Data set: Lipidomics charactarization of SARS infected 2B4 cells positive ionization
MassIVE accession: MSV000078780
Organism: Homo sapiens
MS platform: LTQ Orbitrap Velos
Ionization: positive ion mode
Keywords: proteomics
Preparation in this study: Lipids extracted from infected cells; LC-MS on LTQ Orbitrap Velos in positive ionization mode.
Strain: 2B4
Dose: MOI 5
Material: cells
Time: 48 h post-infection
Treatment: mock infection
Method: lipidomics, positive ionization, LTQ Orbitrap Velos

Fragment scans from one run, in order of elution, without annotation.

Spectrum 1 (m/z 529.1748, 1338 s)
strong (>30%): 473.2587 511.4883 512.1730
medium (5-30%): 155.0614 311.2348 329.1674 332.3712 339.8967 387.2457 388.2528 403.2550 455.3098 456.3034 510.4568
weak (<5%): 270.2976 315.1392 472.2443 493.4247

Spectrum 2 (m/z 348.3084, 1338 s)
strong (>30%): 133.0095 151.0355 152.0252 286.2376 330.2215 331.2233
medium (5-30%): 134.1136 278.1286 285.3178 292.1347
weak (<5%): 90.0685 213.1566 235.2689 291.3036 304.2406 306.2783 313.3473 316.2169

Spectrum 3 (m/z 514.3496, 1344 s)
strong (>30%): 441.2695 497.3150
medium (5-30%): 270.2359 271.1934 385.1783 443.3680 458.2717 495.4395 496.4860 505.5843
weak (<5%): 288.2063 316.3038 399.3065 400.2634 444.3546 468.3364 469.2663 479.2747

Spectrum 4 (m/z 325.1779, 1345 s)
strong (>30%): 135.0766 269.1364 297.2185 307.2302
medium (5-30%): 173.1223 199.1127 213.1364 227.1736 241.0100 242.1280 255.2068 279.3343 281.2325 283.1141 289.2417 293.2678 306.2998 308.1852

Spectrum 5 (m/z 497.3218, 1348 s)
strong (>30%): 441.2216 479.3426 497.3203
medium (5-30%): 184.0411 367.3259 381.2832 442.2278 451.3023 461.2248 478.4401 480.3869
weak (<5%): 185.0724 303.2136 342.3369 385.2488 395.2888 427.3183 453.1145

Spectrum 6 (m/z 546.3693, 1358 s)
strong (>30%): 529.3993
medium (5-30%): 177.0370 249.0548 487.3498 511.3863 528.4504
weak (<5%): 278.0120 313.2336 403.1945 459.2812 490.2759 510.5199 518.2929 527.6775

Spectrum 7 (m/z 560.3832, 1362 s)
strong (>30%): 542.3853 543.3857
medium (5-30%): 243.1104 291.1020 315.1987 343.1879 417.1724 419.2431 445.3858 446.3312 469.3086 490.3618 501.2669 504.3749 515.4639 524.4147 525.2836 544.1728

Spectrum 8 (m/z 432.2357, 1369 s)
strong (>30%): 171.0792 172.0749 315.2033 329.1776 414.3048 415.1971
medium (5-30%): 173.1548 288.1854 316.3034 320.8919 322.9196 330.2379 344.0554 361.2253 376.2685 385.2942 386.4083 413.3506

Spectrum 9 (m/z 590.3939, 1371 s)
strong (>30%): 573.4261
medium (5-30%): 132.0849 177.0596 447.3089 572.3294
weak (<5%): 380.2924 381.4047 392.2788 449.3842 530.4150 534.3727 555.3128 560.3416

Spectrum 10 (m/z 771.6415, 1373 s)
strong (>30%): 753.5070 754.5411
medium (5-30%): 183.9875 337.2762 364.2824 365.2759 407.2291 408.1974 459.3193 577.6114 586.6258 599.7218 630.6771 671.3600 673.6526 715.5145 735.5636 736.4435

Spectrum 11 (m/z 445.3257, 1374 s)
strong (>30%): 345.2139 445.3211
medium (5-30%): 389.2078 415.3043 427.2994 429.0955
weak (<5%): 288.2632 346.2179

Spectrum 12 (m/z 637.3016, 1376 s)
strong (>30%): 581.2542
medium (5-30%): 582.2497
weak (<5%): 525.1918 629.0984

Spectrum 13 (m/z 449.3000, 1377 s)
strong (>30%): 239.0820 393.2145 431.3152 449.2943
medium (5-30%): 133.0190 177.0563 299.2501 337.1759 343.2367 379.1626 392.2660 407.2503 413.2691 419.2682 421.2764 432.3044
weak (<5%): 139.0009 405.4225

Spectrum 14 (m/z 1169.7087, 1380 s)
strong (>30%): 536.4999 698.6682 1151.7904
medium (5-30%): 518.4564 554.5873 716.6537 822.6907 844.5125 860.7710 878.6402 1082.7637 1088.5938 1113.6593 1123.9059 1134.7504 1152.7122
weak (<5%): 897.9585 918.5364

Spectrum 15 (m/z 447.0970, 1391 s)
strong (>30%): 391.2403
medium (5-30%): 346.2147 428.3451 429.2706 431.1012
weak (<5%): 305.2324 321.1514 345.2149 347.2001 390.3115 411.3594 416.3948

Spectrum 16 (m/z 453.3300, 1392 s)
strong (>30%): 367.2578
medium (5-30%): 195.0782 341.1929 353.1991 382.2018 383.2012 397.2509 415.2891 416.3149 435.2999
weak (<5%): 311.1672 313.2783 340.1866 352.1997 369.2415 381.2203 417.3078 434.3298

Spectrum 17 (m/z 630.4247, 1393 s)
strong (>30%): 172.0599 403.2149 459.2670 613.4304
medium (5-30%): 155.0246 347.1489 574.3645
weak (<5%): 341.2751 459.9206 557.3139 612.6693

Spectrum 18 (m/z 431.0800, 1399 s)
strong (>30%): 342.9936
medium (5-30%): 171.0787 340.9989 341.9976 361.0167 375.1903 413.2862
weak (<5%): 143.0233 320.8919 374.2403 385.2930 412.3896

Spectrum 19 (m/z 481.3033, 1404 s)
strong (>30%): 381.2191 425.2544 463.3254
medium (5-30%): 369.1891 435.4249 445.3282 451.3014
weak (<5%): 340.3010 383.3139 407.2785 421.3824 462.3916 464.2984

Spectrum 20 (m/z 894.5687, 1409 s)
strong (>30%): 653.2820 709.3311 765.3919
medium (5-30%): 597.2208 691.3771 747.4508 803.5200 821.3537 859.5747
weak (<5%): 527.3323 543.3240 599.3714 635.2852 876.5670

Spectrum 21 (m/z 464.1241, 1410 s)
strong (>30%): 177.0598 408.2058
medium (5-30%): 407.2062 445.3703 446.3413 447.3942
weak (<5%): 310.3568 404.3403 427.3629 428.4145

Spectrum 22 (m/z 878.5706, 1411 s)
strong (>30%): 693.3209 731.4154 749.3571
medium (5-30%): 527.2736 619.3676 637.3073 675.3182 787.4662 805.3785 843.5362 860.5847
weak (<5%): 583.3508 750.1206 861.5311

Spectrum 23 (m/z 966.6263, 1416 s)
strong (>30%): 819.4985 837.4882 875.5645 893.5542
medium (5-30%): 931.6117 949.6151
weak (<5%): 543.3030 599.4489 671.4602 894.2279 948.6307

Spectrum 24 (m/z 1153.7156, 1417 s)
strong (>30%): 844.8116 846.6503 862.6407 1135.1464 1135.9434
medium (5-30%): 520.4266 531.6479 618.0588 636.4125 682.6860 700.6618 742.5309 1001.1319 1002.5568 1017.7985 1075.1797 1117.9562 1136.8333

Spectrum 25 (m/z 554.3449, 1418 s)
strong (>30%): 295.1562 537.3511
medium (5-30%): 211.0424 270.2612 304.2836 344.1692 372.2458 413.2941 498.2502 508.4258 536.4864
weak (<5%): 169.0304 183.1110 267.0909 286.3447 510.4575

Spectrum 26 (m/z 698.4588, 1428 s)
strong (>30%): 625.3549 681.4542
medium (5-30%): 518.5134 536.5320 569.3949 600.5544 607.3427 663.4848 680.5358
weak (<5%): 184.0462 284.2730 520.5225 564.4040 638.5441 668.5869

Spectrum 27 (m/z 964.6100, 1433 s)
strong (>30%): 929.6560 947.6793
medium (5-30%): 259.1459 723.4016 828.5826 835.4879 873.5934 891.5605 908.6213 946.6173 948.4941
weak (<5%): 291.1832 597.4430 653.6365 671.5383 807.5350 817.5773 955.6881

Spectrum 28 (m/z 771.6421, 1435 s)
strong (>30%): 183.9780 433.2255 459.2583 753.4708 754.4893
medium (5-30%): 364.2953 407.3483 408.2311 431.3051 432.2568 460.3139 461.2448 577.5371 586.5605 599.5449 630.6163 673.5352 735.5550

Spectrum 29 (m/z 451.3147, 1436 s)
strong (>30%): 351.2005 381.2205 415.3347 433.3183
medium (5-30%): 233.1223 296.3693 369.1941 394.2768 395.2408 413.3199 416.3137 421.3376 434.3075
weak (<5%): 338.2315 339.2517 352.1866 423.3555 432.3547

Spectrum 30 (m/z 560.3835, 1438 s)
strong (>30%): 504.3170 542.3934 543.3729
medium (5-30%): 177.0207 396.2241 417.2650 419.3273 471.2957 486.2663 524.2868 525.4153 551.5800
weak (<5%): 364.2459 403.1819 473.3678 503.3816 514.3903 522.5063

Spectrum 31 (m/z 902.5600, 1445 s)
strong (>30%): 884.5743 885.6227
medium (5-30%): 624.6935 642.6281 685.4811 740.6856 781.5201 787.5367 815.5115 866.6403 868.5518 872.6364
weak (<5%): 184.0556 297.1966 765.3217 770.3832 842.4994 858.7227

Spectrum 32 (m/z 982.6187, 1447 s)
strong (>30%): 835.5031 853.4943 891.5723 909.5482
medium (5-30%): 671.5372 689.4427 947.6862 965.6844
weak (<5%): 615.5181 723.5670 779.5049 797.5562 854.2177 922.8639 964.6447 982.6193

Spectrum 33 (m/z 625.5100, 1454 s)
strong (>30%): 281.1035 337.1834 338.1732 625.5186
medium (5-30%): 141.0065 282.0908 313.2540 314.2591 315.2587 332.3532 339.2565 341.2843 368.2620 607.4661
weak (<5%): 237.0950 293.1688 369.2397 569.3746

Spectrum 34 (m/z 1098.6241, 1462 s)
strong (>30%): 549.3129 833.4780 857.4523
medium (5-30%): 289.1149 573.3448 777.4584 793.4992 909.4639 965.6205 983.5276 1081.6455
weak (<5%): 265.1743 493.3723 609.4053 741.4270 759.5037 834.1847

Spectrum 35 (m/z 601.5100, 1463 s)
strong (>30%): 313.2628 314.2542 315.2598
medium (5-30%): 270.2022
weak (<5%): 203.1523 204.1318 269.2061 271.2146 344.2502 368.2786 545.3583 583.4534

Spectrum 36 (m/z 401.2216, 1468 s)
strong (>30%): 345.1602 401.2224
weak (<5%): 270.2780 289.0979

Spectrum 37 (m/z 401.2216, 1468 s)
strong (>30%): 345.1125
medium (5-30%): 383.2762

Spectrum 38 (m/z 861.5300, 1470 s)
strong (>30%): 184.0725
medium (5-30%): 185.0768 313.2710 314.2740
weak (<5%): 173.1991 201.2199 227.7467 277.3489 281.7720 289.0720 303.8215 519.9649 579.9331 674.6520 686.0427 703.7558 760.2696 835.7518

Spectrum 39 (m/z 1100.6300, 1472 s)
strong (>30%): 834.4893 835.5023 859.4831
medium (5-30%): 289.0889 290.1894 302.3213 549.3650 550.3155 551.2874 794.4347 795.5504 833.6810 858.6427 911.5878 985.6748 1082.7318 1083.7101 1100.6302

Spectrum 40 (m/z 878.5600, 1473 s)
strong (>30%): 510.4538 860.5311
medium (5-30%): 184.0681 594.4499 599.5837 618.5450 621.5117 622.5385 640.4294 666.5561 693.5918 712.5314 749.4999 822.4926 842.6898 843.6688 844.6616 861.5391

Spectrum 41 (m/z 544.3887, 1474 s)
strong (>30%): 488.3370 526.3700 527.3063
medium (5-30%): 184.0544 270.2845 284.2239 288.3084 332.2981 383.3230 430.4719 457.3210 487.2560 497.2938 498.3380 509.3196 525.4315 536.0499
weak (<5%): 508.3894

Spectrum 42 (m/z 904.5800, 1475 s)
strong (>30%): 286.9677 886.6724 887.7231 904.5766
medium (5-30%): 288.0006 599.6644 620.4111 640.5381 644.6935 646.5793 648.6429 662.6479 708.7189 848.7144 850.7988 858.4574 868.6611 875.7277

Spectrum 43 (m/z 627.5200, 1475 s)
strong (>30%): 339.2629 340.2638 341.2693
medium (5-30%): 203.1205 269.1924 270.2032 313.2301 314.2639 370.2584
weak (<5%): 159.1340 171.0667 173.0813 201.1026 213.1078 239.1773 271.1866 369.2595 609.2285

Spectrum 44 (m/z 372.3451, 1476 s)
strong (>30%): 129.0174 270.2424 283.2360 372.3492
medium (5-30%): 316.2333 356.0636
weak (<5%): 271.1506 284.1486 354.2634 355.2198

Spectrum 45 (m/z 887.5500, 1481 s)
strong (>30%): 627.5614
medium (5-30%): 625.5372 626.5614 869.6058
weak (<5%): 369.3159 370.2682

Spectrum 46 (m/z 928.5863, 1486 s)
strong (>30%): 885.6135 910.5883 928.5782
medium (5-30%): 259.1363 260.1543 286.9674 653.4370 654.4919 668.6089 672.5871 794.5325 855.6727 872.5815 882.1772 884.7144 892.5369 893.5934 911.2784

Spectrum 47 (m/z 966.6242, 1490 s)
strong (>30%): 545.3081 725.2773 763.4333 781.3992 785.4872 803.4484 819.4785 837.4836 841.5592 859.5270 875.5547 897.6225 931.5922
medium (5-30%): 259.0936 489.2503 527.2748 639.4504 948.6163

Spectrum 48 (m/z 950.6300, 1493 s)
strong (>30%): 821.5148 932.6863 933.7422
medium (5-30%): 363.2022 417.3777 475.3497 476.4137 690.4596 708.5544 709.3875 747.4733 765.5311 803.5988 859.5901 890.7609 894.6663 914.6945 915.6471

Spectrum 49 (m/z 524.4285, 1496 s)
strong (>30%): 506.4100 524.4340
medium (5-30%): 270.2505 342.2012 507.4251
weak (<5%): 184.0118 195.0639 271.1740 281.1459

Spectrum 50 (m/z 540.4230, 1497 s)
strong (>30%): 270.2441 288.2441 345.2563 522.4595
medium (5-30%): 195.0836 242.2228 271.2410 281.1293 316.2965 344.2575 358.2152 484.3350 521.6013 523.4115
weak (<5%): 254.2283 289.2239 304.2354 496.4126

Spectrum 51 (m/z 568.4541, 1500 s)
strong (>30%): 281.1596 550.4691 568.4596
medium (5-30%): 167.0321 195.0764 225.0455 270.2580 298.2751 314.3044 332.2968 358.2121 512.3215 524.3940 551.4366
weak (<5%): 137.1306 237.1186 282.2300 506.5100

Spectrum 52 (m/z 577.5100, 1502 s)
strong (>30%): 239.1902 265.2345 321.2684 559.4418 560.4658
medium (5-30%): 149.0609 237.1651 247.2078 266.2263 267.2399 270.2730 313.2530 314.2600 315.2514 320.2885 341.2876 503.5096 521.3656

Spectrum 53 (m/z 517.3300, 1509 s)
strong (>30%): 460.3126 461.2674
medium (5-30%): 404.2127 405.2036 459.3557

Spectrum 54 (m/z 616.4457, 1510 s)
strong (>30%): 560.3579 581.4760 598.4186 599.4135 607.4702
medium (5-30%): 270.2699 271.2912 298.3323 316.3013 328.3046 341.3004 392.2030 515.3779 542.3368 573.4573 580.4763 597.7441 608.1885

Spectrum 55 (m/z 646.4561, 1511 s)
strong (>30%): 132.0714 590.3508 628.4894 629.4416
medium (5-30%): 184.1472 392.3124 419.3850 420.3337 437.4140 476.4761 503.3972 505.4415 547.1818 591.4493 610.8317 611.5219 627.5278 637.5336

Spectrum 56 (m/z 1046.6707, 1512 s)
strong (>30%): 302.2942 731.5901 1010.7260 1015.0592 1028.5092 1029.2439
medium (5-30%): 286.3092 553.2457 641.3550 836.7178 867.4633 875.6252 885.6203 914.4774 951.4167 990.6107 1003.6690 1029.8870

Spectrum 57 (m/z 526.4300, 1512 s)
strong (>30%): 507.5124
medium (5-30%): 270.3151 271.3107 508.5071
weak (<5%): 195.1402 272.3012 281.1952 282.1967

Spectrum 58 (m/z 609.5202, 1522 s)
strong (>30%): 281.2045 321.1762 355.0364 553.3201 573.4484 591.3618 592.2966
medium (5-30%): 155.1185 169.0802 225.1533 263.2645 265.1447 293.2067 322.1603 339.9967 367.2896 369.3314 574.3351

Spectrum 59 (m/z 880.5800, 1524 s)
strong (>30%): 621.5821 862.5558
medium (5-30%): 184.0761 282.9735 569.3953 570.4577 599.5984 601.5385 620.5799 681.6720 695.5318 793.3989 821.6388 844.6871 845.4623 852.6795 863.5681 864.7958

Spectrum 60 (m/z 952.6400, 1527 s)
strong (>30%): 766.4603 767.4302 822.5614 823.5225
medium (5-30%): 710.3595 711.4111 748.5486 749.5427 765.5029 804.5153 805.5152 821.5542 861.5963 879.5693 917.6442
weak (<5%): 709.4264 824.6123 878.6999

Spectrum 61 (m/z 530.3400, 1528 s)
strong (>30%): 473.3123 474.2912 475.2984 513.3411
medium (5-30%): 389.2619 409.2838 456.2840 511.4160 512.4023
weak (<5%): 122.0423 270.2873 271.3328 320.1826 408.3928 418.3210 419.2254 457.2907 495.4140

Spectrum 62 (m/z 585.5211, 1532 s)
strong (>30%): 269.1576 297.0909 298.1201
medium (5-30%): 156.9885 171.0244 185.0589 187.0527 201.1276 203.0871 225.1153 271.1655 281.1950 287.1649 299.2242 343.2736 353.2553 529.2772 567.4019

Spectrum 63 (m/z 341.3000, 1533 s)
strong (>30%): 267.2319 285.2170
medium (5-30%): 81.0832 83.1013 95.0839 97.1056 109.0828 111.0936 123.0867 137.0752 248.2096 249.2358 266.2390 284.1304 323.2323 341.3021
weak (<5%): 85.1154 265.2715

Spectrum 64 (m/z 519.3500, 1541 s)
strong (>30%): 462.3156 463.2448
medium (5-30%): 444.3072 445.2869 461.3789 500.3530
weak (<5%): 388.2292 406.2367 443.3163 501.3559

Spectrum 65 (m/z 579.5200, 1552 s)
strong (>30%): 239.1950 240.1950 265.2215 266.2190 267.2221
medium (5-30%): 135.0432 137.0576 149.0868 241.1911 247.1992 248.2849 321.2516 322.2634 323.2709 504.5187 505.5268 523.4034 561.4981

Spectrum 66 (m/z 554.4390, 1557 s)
strong (>30%): 344.2563 536.4460 554.4467
medium (5-30%): 270.2258 288.2412 345.2642
weak (<5%): 270.8647 295.1789 311.1727 314.2892 326.2169 372.2128 428.2824 498.3398 510.4922 537.4630

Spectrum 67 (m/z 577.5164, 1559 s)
strong (>30%): 239.1718 265.1874
medium (5-30%): 123.0442 135.0192 137.0329 149.0546 151.0742 165.1144 221.1161 237.1384 247.1714 321.2198 503.4636
weak (<5%): 121.1256 125.0520 163.0862 267.1875 521.5578

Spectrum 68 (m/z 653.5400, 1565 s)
strong (>30%): 341.2769 342.2925
medium (5-30%): 145.0320 159.0802 169.0475 171.0502 173.0641 183.0885 185.0706 199.1049 201.1068 213.1140 267.2204 339.2788 343.2832 367.2224 368.2419 371.3324

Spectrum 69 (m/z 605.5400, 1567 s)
strong (>30%): 265.2223 266.2167 605.5381
medium (5-30%): 135.0525 149.0579 247.1857 248.1925 267.2158 321.2594 322.2526 323.2523 530.5269 531.5275 587.4706
weak (<5%): 151.0770 165.1080 548.5306 549.5115

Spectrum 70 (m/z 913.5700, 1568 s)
strong (>30%): 653.5463
medium (5-30%): 341.3149 342.2820 368.2990 369.1926 651.5402 652.5529 895.5938
weak (<5%): 233.0281 259.0990 312.1993 343.2993 367.3010 671.6155 857.5233 877.4402 896.5684

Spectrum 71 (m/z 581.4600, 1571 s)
strong (>30%): 270.2526 271.2321
medium (5-30%): 337.1759 371.0250 525.3075 562.4781 563.4662
weak (<5%): 271.8984 338.1790

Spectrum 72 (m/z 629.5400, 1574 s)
strong (>30%): 341.2910 342.2761 343.2650
medium (5-30%): 270.1844
weak (<5%): 203.1351 204.1220 269.1921 271.1944 344.2469 396.3029

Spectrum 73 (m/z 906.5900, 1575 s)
strong (>30%): 888.6966 889.7281 906.5766
medium (5-30%): 283.0550 520.1430 541.0532 646.5394 664.8038 707.7558 710.7867 749.6424 777.4631 819.5551 834.6733 846.7510 850.4186 871.6836 877.6772

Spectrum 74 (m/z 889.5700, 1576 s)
strong (>30%): 628.5755 629.5643
medium (5-30%): 627.5669 871.6201
weak (<5%): 341.2928 342.2706 343.2543 344.2386 630.2610 860.6209
